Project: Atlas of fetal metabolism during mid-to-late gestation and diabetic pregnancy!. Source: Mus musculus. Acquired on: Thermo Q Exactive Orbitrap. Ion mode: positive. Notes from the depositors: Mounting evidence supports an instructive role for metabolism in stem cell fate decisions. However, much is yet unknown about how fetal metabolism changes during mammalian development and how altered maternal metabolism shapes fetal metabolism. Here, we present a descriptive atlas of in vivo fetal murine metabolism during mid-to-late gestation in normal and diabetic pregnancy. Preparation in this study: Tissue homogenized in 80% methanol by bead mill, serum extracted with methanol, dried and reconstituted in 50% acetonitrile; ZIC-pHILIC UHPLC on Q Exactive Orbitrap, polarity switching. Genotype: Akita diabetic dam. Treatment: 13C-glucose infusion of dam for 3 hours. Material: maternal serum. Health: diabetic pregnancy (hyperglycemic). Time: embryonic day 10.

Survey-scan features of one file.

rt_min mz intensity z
20.95 362.022 4.2e3 -
20.95 533.882 4.1e3 -
21.01 212.063 3.3e4 -
21.01 216.047 2.2e4 -
21.01 257.966 1.2e4 -
21.01 228.950 1.2e4 -
21.01 360.901 9.2e3 -
21.01 225.122 3.9e3 -
21.06 215.015 1.3e4 -
21.06 235.977 7.8e3 -
21.06 252.990 5.9e3 -
21.06 175.989 4.4e3 -
21.06 276.990 4.3e3 -
21.06 180.101 3.9e3 -
21.06 278.940 3.6e3 -
21.12 234.966 4.0e3 -
21.12 239.148 4.0e3 -
21.18 212.176 4.0e4 -
21.18 274.943 3.4e4 -
21.18 335.156 3.6e3 -
21.24 174.000 5.0e4 -
21.24 415.912 4.8e3 -
21.24 154.086 4.1e3 -
21.30 186.106 5.8e3 -
21.30 279.092 4.0e3 -
21.30 176.127 4.0e3 -
21.35 355.945 6.8e3 -
21.41 162.070 1.8e4 -
21.41 188.175 1.4e4 -
21.47 275.992 5.5e3 -
21.47 118.100 5.0e3 -
21.47 198.112 4.5e3 -
21.47 118.051 4.2e3 -
21.47 284.919 3.9e3 -
21.47 663.965 3.8e3 -
21.52 391.957 4.5e3 -
21.59 273.959 1.1e5 -
21.59 274.993 5.2e4 -
21.59 212.178 3.8e4 -
21.59 212.052 1.1e4 -
